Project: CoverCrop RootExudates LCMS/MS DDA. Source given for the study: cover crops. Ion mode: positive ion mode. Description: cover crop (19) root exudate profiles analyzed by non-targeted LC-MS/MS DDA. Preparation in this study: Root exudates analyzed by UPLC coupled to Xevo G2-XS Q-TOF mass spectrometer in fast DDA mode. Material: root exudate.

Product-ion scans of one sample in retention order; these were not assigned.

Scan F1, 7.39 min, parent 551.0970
mz:
127.044 149.020 149.031 179.038 180.045 205.021 207.068 229.052 260.171 269.042 287.088 355.077 386.097 395.068 413.125 465.265 511.160 533.297
INTENSITY:
21 17 26 31 15 14 65 100 16 12 15 20 16 12 26 20 52 12

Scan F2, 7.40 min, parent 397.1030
mz:
121.028 136.094 153.077 155.133 172.130 173.129 225.172 241.050 254.206 254.220 255.214 255.230 315.237 353.170 357.172 357.203 357.215 379.202
INTENSITY:
16 16 7 15 15 7 8 100 27 43 37 16 8 9 32 7 7 6

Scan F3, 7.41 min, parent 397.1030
mz:
84.090 107.049 121.028 121.107 141.072 154.126 228.172 241.050 241.092 242.056 245.164 254.217 255.068 255.211 255.222 357.160 357.178 357.203
INTENSITY:
15 10 16 12 13 25 8 91 9 16 9 100 14 45 35 20 23 33

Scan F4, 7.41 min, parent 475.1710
mz:
88.029 149.088 175.095 201.128 207.068 211.062 265.106 265.118 266.100 283.083 297.262 301.152 341.081 346.214 389.234 417.058 439.254 466.220
INTENSITY:
13 13 12 10 19 11 55 100 14 10 14 10 16 12 13 10 11 13

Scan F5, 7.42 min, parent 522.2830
mz:
99.085 105.070 156.029 226.091 237.197 268.123 278.165 278.178 278.193 297.067 300.280 334.205 355.104 360.670 403.233 481.059 481.223 505.300
INTENSITY:
64 41 44 45 41 42 42 56 42 41 52 44 45 41 70 69 42 100

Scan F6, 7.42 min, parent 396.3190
mz:
135.080 137.097 149.036 154.113 154.125 160.111 172.132 185.014 209.139 223.063 224.236 241.055 254.213 255.224 284.157 292.037 355.155 357.181
INTENSITY:
5 5 11 6 14 6 6 6 8 9 7 5 100 7 5 5 6 10

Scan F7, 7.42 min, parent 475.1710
mz:
125.102 131.125 183.109 191.067 229.043 247.056 251.123 251.140 265.108 266.112 338.178 353.073 363.178 397.192 400.171 417.218 420.665 435.206
INTENSITY:
24 23 67 31 26 31 100 43 90 35 30 37 26 24 31 25 28 38

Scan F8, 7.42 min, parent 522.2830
mz:
156.113 166.129 207.071 235.046 252.188 263.213 324.840 326.139 327.134 346.202 373.231 385.219 413.336 463.807 465.239 471.191 479.261 481.257
INTENSITY:
35 37 58 70 43 32 35 42 41 47 35 58 44 32 38 61 100 37

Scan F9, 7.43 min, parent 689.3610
mz:
127.074 133.091 251.127 323.220 337.211 358.945 453.114 455.736 496.502 496.806 504.854 586.588 636.309 655.149 680.359 681.851 684.352 689.371
INTENSITY:
2 2 2 1 3 2 2 1 2 2 4 2 2 1 2 1 3 100

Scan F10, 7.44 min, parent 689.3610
mz:
297.086 401.138 433.740 544.743 586.802 587.382 592.232 599.974 605.272 613.268 620.306 634.280 650.389 653.843 655.320 660.488 680.873 681.738
INTENSITY:
48 44 48 48 78 41 67 43 90 100 44 44 51 65 82 65 48 46

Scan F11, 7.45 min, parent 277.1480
mz:
55.934 95.094 113.047 115.054 121.105 123.115 128.072 131.088 149.035 157.105 163.043 185.089 196.027 201.047 202.100 205.171 209.101 219.098
INTENSITY:
15 36 16 28 17 24 20 36 25 15 39 18 17 100 24 15 19 15

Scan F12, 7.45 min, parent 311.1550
mz:
111.039 111.048 121.107 125.023 125.060 153.057 163.118 181.053 181.118 182.141 191.110 192.110 209.082 209.120 210.124 237.110 283.230 294.230
INTENSITY:
4 6 5 3 5 11 5 3 4 4 7 4 3 100 11 7 4 3

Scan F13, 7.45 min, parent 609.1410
mz:
149.027 171.007 189.064 207.062 207.071 229.047 229.055 233.104 243.099 265.107 265.129 266.107 266.119 421.203 422.187 551.277 569.140 591.331
INTENSITY:
6 5 5 27 19 68 45 4 11 100 11 5 10 5 5 5 6 5

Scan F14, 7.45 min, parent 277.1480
mz:
107.054 109.102 124.062 131.021 133.909 144.088 149.028 149.036 150.025 150.073 161.051 162.134 189.107 195.064 201.045 208.119 232.113 234.099
INTENSITY:
32 23 24 26 31 32 40 49 25 22 23 27 22 23 100 22 31 28

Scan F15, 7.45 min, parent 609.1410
mz:
144.044 171.013 196.067 207.062 207.072 229.049 230.058 247.092 265.108 266.102 266.116 273.147 345.070 356.216 436.240 474.211 527.227 609.145
INTENSITY:
4 12 5 22 21 100 8 8 57 11 4 4 10 5 6 5 9 45

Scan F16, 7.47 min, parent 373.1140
mz:
141.129 147.119 169.117 207.857 213.070 230.082 249.088 282.126 283.135 292.119 311.187 318.190 327.126 332.133 333.175 351.023 354.145 355.148
INTENSITY:
16 41 15 57 15 15 15 24 20 17 19 30 16 23 100 19 22 25

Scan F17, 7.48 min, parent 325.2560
mz:
83.085 93.077 95.086 100.110 107.089 110.099 121.100 124.108 124.117 138.129 163.149 180.176 181.174 181.180 190.165 208.171 209.172 209.180
INTENSITY:
4 2 4 6 3 5 3 5 9 3 12 100 4 7 3 95 5 7

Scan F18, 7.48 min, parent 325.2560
mz:
81.074 83.087 98.982 98.988 100.112 107.087 121.102 124.117 138.128 163.151 163.159 180.175 181.174 181.187 190.153 190.165 208.170 209.173
INTENSITY:
5 13 6 5 26 10 6 11 12 13 5 100 7 6 6 7 98 14

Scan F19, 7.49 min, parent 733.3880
mz:
297.174 319.120 327.154 463.165 538.044 546.935 617.167 629.138 634.224 634.748 639.277 642.953 647.165 653.080 675.317 697.448 715.229 733.395
INTENSITY:
3 8 5 4 3 3 4 3 4 4 3 4 3 3 9 4 2 100

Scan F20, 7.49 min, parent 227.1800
mz:
61.040 73.035 83.091 96.970 100.956 127.062 128.069 143.118 144.928 145.078 145.135 172.078 172.120 186.102 198.095 212.051 212.059 213.063
INTENSITY:
49 18 37 25 25 28 15 57 16 18 29 14 16 29 18 41 83 100

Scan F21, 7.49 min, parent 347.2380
mz:
105.058 105.073 107.056 135.083 154.082 181.090 212.236 224.052 224.865 225.120 231.143 249.150 268.974 307.186 307.198 329.185 329.202 330.293
INTENSITY:
8 9 27 100 9 8 17 13 15 7 14 7 8 38 30 8 13 8

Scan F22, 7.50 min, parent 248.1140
mz:
123.085 124.093 136.123 147.033 148.031 161.041 174.050 175.059 193.091 203.089 207.106 232.116 233.179 234.093 234.127 235.134 246.125 246.136
INTENSITY:
13 12 11 12 14 34 15 22 10 29 22 100 12 12 29 11 26 33

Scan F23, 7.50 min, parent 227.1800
mz:
61.040 83.091 105.065 117.938 121.980 136.934 139.972 148.063 167.080 170.088 172.072 186.094 195.110 209.120 212.048 212.065 213.062 213.073
INTENSITY:
24 21 12 14 30 17 16 11 15 14 22 37 25 22 13 22 100 45

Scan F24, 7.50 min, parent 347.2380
mz:
97.063 108.046 133.110 133.980 135.082 136.083 163.077 190.073 213.135 248.110 248.157 265.130 289.243 307.182 307.199 329.174 330.243 347.239
INTENSITY:
5 7 13 3 100 8 4 4 3 4 3 4 4 17 5 5 5 13

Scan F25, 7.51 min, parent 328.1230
mz:
83.085 86.101 98.986 98.992 125.094 139.074 140.075 143.083 161.104 179.114 203.069 209.119 244.123 283.169 298.129 310.261 311.180 311.266
INTENSITY:
11 10 100 29 14 9 11 9 9 13 50 29 21 10 11 28 10 12

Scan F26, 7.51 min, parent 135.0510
mz:
77.037 77.044 78.039 79.055 91.043 91.054 95.050 95.056 104.055 105.074 107.050 107.085 108.057 115.056 119.049 119.056 119.093 120.058
INTENSITY:
40 16 4 4 4 14 5 3 2 3 100 4 7 10 5 4 3 7

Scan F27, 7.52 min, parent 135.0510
mz:
65.040 77.037 77.043 78.041 78.046 79.053 79.058 80.059 91.055 91.063 92.057 95.053 107.047 107.054 115.065 117.044 119.054 120.059
INTENSITY:
5 37 66 5 10 8 8 4 4 5 4 5 100 72 4 4 10 7

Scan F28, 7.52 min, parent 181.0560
mz:
57.934 75.029 80.973 81.069 91.061 98.003 98.036 98.131 98.965 99.986 115.053 140.057 140.899 141.079 143.073 153.069 166.080 167.077
INTENSITY:
4 4 6 4 4 5 4 3 100 12 4 13 5 7 4 4 4 4

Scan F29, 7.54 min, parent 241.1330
mz:
91.058 95.091 107.089 108.043 109.104 113.043 121.103 135.119 149.139 159.024 171.107 172.078 186.089 186.107 200.106 212.114 226.071 227.078
INTENSITY:
25 44 59 27 59 18 37 51 46 35 20 78 100 34 21 21 25 30

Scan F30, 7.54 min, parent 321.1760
mz:
169.104 174.136 175.142 204.876 232.114 237.075 256.180 263.160 264.189 277.231 281.155 281.241 284.244 293.105 303.157 303.192 303.240 304.240
INTENSITY:
64 48 73 36 44 38 81 78 39 38 36 43 60 38 43 94 61 100

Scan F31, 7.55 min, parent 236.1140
mz:
95.086 105.067 109.075 116.062 117.074 123.086 179.077 192.093 193.095 194.102 206.115 207.114 209.133 220.109 221.121 222.121 234.096 236.111
INTENSITY:
5 3 7 4 3 5 5 4 3 6 12 4 5 14 100 9 4 9

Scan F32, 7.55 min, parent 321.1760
mz:
124.062 132.068 135.114 162.140 164.876 168.068 170.008 175.097 176.940 183.083 189.036 198.089 206.198 209.147 213.933 237.118 241.113 303.247
INTENSITY:
32 32 41 100 47 40 38 33 32 36 36 36 38 32 66 32 68 94

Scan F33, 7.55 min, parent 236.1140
mz:
81.035 105.069 107.092 109.069 125.017 125.989 175.070 193.095 195.121 206.090 206.103 208.115 220.113 221.119 222.119 222.129 234.131 234.141
INTENSITY:
4 9 4 8 3 4 4 4 5 5 8 5 23 100 6 10 4 6

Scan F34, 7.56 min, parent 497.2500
mz:
199.110 210.158 255.098 258.109 259.160 265.120 266.122 341.162 351.141 375.716 385.075 396.220 436.386 439.079 457.200 457.232 458.696 465.284
INTENSITY:
41 40 73 50 45 40 60 48 59 76 44 55 54 40 41 100 50 50

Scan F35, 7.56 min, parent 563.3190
mz:
130.084 149.094 184.067 189.061 223.038 236.181 242.190 293.162 306.117 322.834 328.178 355.089 365.178 404.121 474.697 523.274 546.341 547.301
INTENSITY:
57 51 51 71 48 49 48 59 46 68 96 71 100 49 52 81 48 55

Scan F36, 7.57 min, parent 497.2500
mz:
112.079 112.118 178.142 190.062 206.107 207.063 224.111 253.115 310.167 330.116 338.252 367.157 415.218 429.140 453.214 455.220 455.486 497.257
INTENSITY:
6 9 6 7 6 8 8 8 12 7 6 6 8 6 10 7 7 100

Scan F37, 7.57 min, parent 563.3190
mz:
149.028 169.124 177.119 231.077 256.112 343.679 351.248 448.762 455.184 476.164 491.768 522.054 522.241 523.316 529.219 541.256 545.285 545.314
INTENSITY:
31 35 29 28 40 28 81 34 31 57 30 28 57 100 54 34 46 41

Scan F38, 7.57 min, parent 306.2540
mz:
60.059 83.083 84.095 100.112 125.108 126.113 135.083 142.134 179.104 205.103 208.126 224.211 224.225 227.206 265.119 279.183
INTENSITY:
7 7 4 20 100 7 4 11 4 5 4 75 10 4 8 8

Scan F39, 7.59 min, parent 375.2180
mz:
101.018 107.084 108.080 113.019 115.058 133.104 135.119 144.098 159.115 161.135 167.061 167.069 178.125 195.095 249.141 249.152 293.170 294.179
INTENSITY:
9 11 19 54 8 15 26 8 16 13 36 31 8 29 22 19 100 15

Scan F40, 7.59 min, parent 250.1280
mz:
71.019 79.061 93.070 131.057 151.086 153.079 207.109 208.105 208.115 209.113 209.125 221.123 222.125 222.135 234.127 235.137 235.149 236.134
INTENSITY:
7 5 9 6 5 8 6 32 44 13 6 100 8 12 56 39 17 4

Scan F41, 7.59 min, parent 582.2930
mz:
204.110 227.125 248.092 266.123 267.187 274.095 353.242 388.173 438.164 496.786 501.393 542.158 547.197 547.364 553.303 553.377 556.370 573.315
INTENSITY:
37 40 30 100 35 30 37 55 37 37 33 32 29 44 59 30 64 50

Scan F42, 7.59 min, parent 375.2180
mz:
108.091 109.103 113.017 120.088 161.130 161.138 161.145 167.061 167.071 195.093 195.102 249.141 249.154 252.954 293.168 334.180 357.224 375.220
INTENSITY:
13 13 42 10 11 11 9 28 16 13 17 28 22 9 100 12 10 20

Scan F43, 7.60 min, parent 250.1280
mz:
117.071 163.068 176.072 206.093 207.107 208.111 208.119 209.112 210.184 220.139 221.121 222.126 234.127 234.136 235.132 235.144 236.154 250.131
INTENSITY:
6 5 6 6 7 100 45 12 6 10 90 27 17 13 67 18 8 8

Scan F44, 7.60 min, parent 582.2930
mz:
205.092 221.124 237.142 265.095 265.829 322.686 336.264 405.719 418.211 420.026 463.213 525.200 543.139 551.180 553.285 554.278 564.349 573.295
INTENSITY:
39 100 35 59 56 52 34 35 42 39 34 44 63 62 38 46 86 38

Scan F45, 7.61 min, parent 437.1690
mz:
121.111 137.023 143.085 203.145 207.103 209.075 210.164 220.162 233.136 238.218 303.110 303.132 323.079 351.188 351.251 391.199 397.125 419.181
INTENSITY:
45 42 58 86 44 55 46 44 100 50 67 72 46 42 56 44 54 47

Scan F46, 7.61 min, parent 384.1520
mz:
95.085 107.094 128.072 158.101 175.160 194.117 196.178 199.046 209.137 225.157 228.189 243.098 259.093 259.106 302.136 302.229 344.188 367.232
INTENSITY:
27 44 47 45 39 31 54 31 23 23 30 27 61 100 42 24 32 39

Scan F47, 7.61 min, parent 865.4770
mz:
347.191 372.237 436.991 437.189 456.991 510.157 574.094 575.155 688.178 697.800 716.313 745.738 801.113 806.198 816.441 819.368 831.471 865.489
INTENSITY:
2 1 1 1 1 2 1 1 2 2 1 2 2 2 2 6 1 100

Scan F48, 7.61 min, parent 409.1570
mz:
91.056 145.101 171.076 207.104 211.152 219.089 253.162 290.073 303.102 305.313 311.145 343.229 368.223 369.176 369.205 373.197 379.104 391.179
INTENSITY:
8 9 9 20 15 17 12 9 9 14 10 10 9 11 100 27 14 9

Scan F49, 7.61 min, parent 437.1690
mz:
77.038 99.043 160.127 219.157 233.154 265.204 275.165 284.166 304.188 327.154 337.231 352.115 360.190 377.317 380.215 396.181 408.213 416.777
INTENSITY:
41 42 100 55 38 53 70 62 65 38 41 42 94 39 44 55 55 42

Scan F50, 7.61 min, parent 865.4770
mz:
169.119 387.103 399.214 457.883 476.288 550.203 591.188 604.323 610.295 612.302 642.287 646.028 686.375 728.210 737.835 767.603 835.285 865.474
INTENSITY:
2 3 3 3 4 2 3 2 2 2 2 2 3 2 3 4 2 100

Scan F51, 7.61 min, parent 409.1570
mz:
112.115 123.092 133.096 137.133 183.033 184.171 191.182 203.183 206.989 207.114 215.117 280.199 291.192 327.208 369.187 369.204 373.204 381.154
INTENSITY:
18 12 18 11 10 12 16 11 10 14 11 12 17 18 11 47 100 16

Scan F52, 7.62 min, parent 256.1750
mz:
117.074 157.091 172.114 184.113 185.121 186.131 198.127 198.139 199.139 212.150 213.148 223.149 227.174 228.179 238.163 240.181 241.093 256.173
INTENSITY:
4 11 6 7 100 23 6 8 38 10 5 6 5 5 6 6 13 6

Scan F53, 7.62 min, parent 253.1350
mz:
81.071 95.085 105.079 109.100 115.026 123.123 133.101 136.986 170.103 196.110 203.176 211.122 224.143 224.152 235.078 237.162 238.095 238.159
INTENSITY:
82 56 48 38 33 31 40 36 72 100 47 41 58 39 54 50 40 33

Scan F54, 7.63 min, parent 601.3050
mz:
101.059 133.081 143.110 181.098 212.108 222.123 229.092 230.129 258.147 445.142 514.132 519.222 541.257 561.827 563.797 571.203 572.300 584.315
INTENSITY:
100 38 32 25 25 35 39 59 30 46 34 30 30 90 26 37 54 35

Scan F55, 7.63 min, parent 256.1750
mz:
105.074 129.070 133.102 173.137 184.116 185.122 186.115 186.127 197.158 198.130 199.133 199.149 200.144 212.150 222.132 227.169 238.163 241.093
INTENSITY:
8 4 4 4 13 100 5 10 4 33 16 8 8 4 4 8 10 10

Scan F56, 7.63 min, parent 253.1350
mz:
67.062 91.056 93.068 95.085 95.091 103.990 105.072 147.090 159.118 170.102 204.193 209.038 210.101 210.137 224.151 225.151 236.153 239.170
INTENSITY:
43 34 36 52 100 34 43 37 49 53 52 37 88 48 39 78 43 36

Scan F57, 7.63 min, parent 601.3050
mz:
101.058 139.079 142.089 229.056 238.124 243.107 245.100 265.108 323.189 328.171 380.217 388.206 437.247 511.277 514.295 544.277 544.305 572.297
INTENSITY:
100 77 41 61 47 46 42 49 49 44 36 54 49 42 45 38 42 48

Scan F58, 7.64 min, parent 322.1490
mz:
143.093 145.106 153.083 163.073 195.072 206.128 221.075 240.056 240.173 250.162 263.119 263.132 276.147 277.181 281.222 282.134 284.251 294.084
INTENSITY:
58 52 44 53 52 58 45 63 55 55 42 45 100 47 98 47 85 52

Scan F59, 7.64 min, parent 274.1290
mz:
91.060 93.073 120.085 129.071 148.120 162.100 169.103 174.129 202.172 204.082 215.090 217.097 217.113 217.194 230.203 232.112 259.092 259.130
INTENSITY:
27 35 100 53 35 46 29 53 29 46 29 64 35 36 28 36 47 30

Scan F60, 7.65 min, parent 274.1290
mz:
65.037 113.095 117.073 119.093 135.123 146.098 147.080 162.090 204.097 205.113 214.169 216.089 217.097 217.110 219.121 232.170 232.178 260.140
INTENSITY:
25 23 37 24 30 32 26 26 94 27 29 29 93 70 59 100 59 40

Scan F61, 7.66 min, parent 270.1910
mz:
105.070 130.086 171.114 172.115 174.136 185.119 186.127 198.128 199.135 200.152 212.146 213.150 222.132 226.160 227.170 230.166 252.179 256.116
INTENSITY:
14 12 20 15 19 60 29 22 100 23 28 61 13 23 28 13 32 21

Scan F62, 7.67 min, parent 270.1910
mz:
129.077 147.990 148.084 169.035 185.120 185.130 199.136 200.145 211.075 212.104 213.146 213.155 226.155 227.162 230.152 252.170 252.183 254.190
INTENSITY:
17 9 9 8 100 29 67 11 11 12 24 48 12 19 22 10 36 8

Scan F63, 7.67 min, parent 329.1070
mz:
95.090 98.069 117.076 120.963 133.032 149.046 202.070 210.972 219.105 231.111 231.201 252.178 271.134 284.162 288.150 312.247 312.277 322.132
INTENSITY:
35 22 26 21 15 14 19 25 18 38 15 16 21 22 23 25 100 14

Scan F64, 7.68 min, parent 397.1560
mz:
110.033 111.045 123.041 123.054 139.118 209.075 209.086 210.089 211.092 217.084 265.007 297.200 298.141 301.799 318.240 357.148 357.206 379.218
INTENSITY:
100 11 67 13 10 26 59 78 39 13 13 12 14 16 68 19 15 16

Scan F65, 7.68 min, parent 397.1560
mz:
97.103 105.042 110.035 110.041 111.039 123.040 123.045 135.082 209.075 210.079 210.096 211.087 211.097 217.057 289.199 318.246 325.291 379.212
INTENSITY:
14 15 100 34 26 39 92 16 49 15 24 16 35 15 16 80 15 19

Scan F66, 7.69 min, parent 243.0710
mz:
77.039 91.055 105.034 106.038 117.071 128.061 129.068 141.072 142.078 143.082 145.066 154.078 169.101 169.111 173.060 179.088
INTENSITY:
19 3 100 3 4 3 2 6 2 3 3 5 4 3 11 2

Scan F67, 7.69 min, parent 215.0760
mz:
77.040 79.057 91.055 105.037 115.052 115.060 128.062 129.064 129.073 137.062 141.071 142.075 143.084 152.063 153.074 154.079 169.101 182.070
INTENSITY:
15 13 31 16 11 12 62 9 28 13 89 13 17 9 33 100 16 11

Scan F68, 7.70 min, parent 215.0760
mz:
77.039 81.070 91.054 105.035 115.055 127.054 128.063 129.070 137.059 141.072 142.082 143.087 153.073 154.078 155.082 156.090 169.097 169.106
INTENSITY:
13 12 27 28 31 12 63 41 10 90 11 20 21 100 13 9 8 26

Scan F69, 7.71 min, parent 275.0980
mz:
77.040 105.034 106.036 129.069 137.060 143.087 154.079 169.102 173.059 187.114 197.100 215.106 215.119
INTENSITY:
11 100 3 3 18 5 3 10 4 3 2 4 2

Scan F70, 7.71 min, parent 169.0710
mz:
91.052 115.054 116.056 127.056 127.064 128.059 128.069 129.068 129.074 140.072 141.070 142.081 152.060 152.067 153.070 154.072 154.080 155.083
INTENSITY:
4 41 3 9 3 18 29 7 4 3 59 6 19 8 100 17 50 7

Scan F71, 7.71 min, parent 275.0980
mz:
77.039 105.034 106.037 109.068 129.072 137.060 141.070 143.087 154.078 169.101 173.062 187.114 197.101 215.109
INTENSITY:
10 100 3 3 4 23 3 3 3 9 5 3 4 2

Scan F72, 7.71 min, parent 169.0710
mz:
91.056 115.055 116.055 127.053 127.062 128.060 128.066 129.069 141.071 141.081 142.074 152.065 153.071 154.078 155.082 167.086
INTENSITY:
9 49 2 5 3 34 10 19 75 13 5 25 100 80 7 3

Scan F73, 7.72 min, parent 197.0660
mz:
115.056 128.062 129.069 141.070 141.078 142.074 153.068 153.080 154.079 155.084 155.098 167.085 168.090 178.078 179.083 179.093 181.065 182.072
INTENSITY:
9 10 12 46 14 7 57 18 100 9 10 17 13 49 47 12 53 79

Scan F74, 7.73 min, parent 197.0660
mz:
91.053 115.055 128.065 141.070 141.078 152.057 153.071 154.078 165.068 167.084 168.088 178.079 179.086 181.058 181.067 181.076 182.074 182.103
INTENSITY:
14 25 32 52 35 20 81 100 11 33 12 47 87 21 32 20 62 20
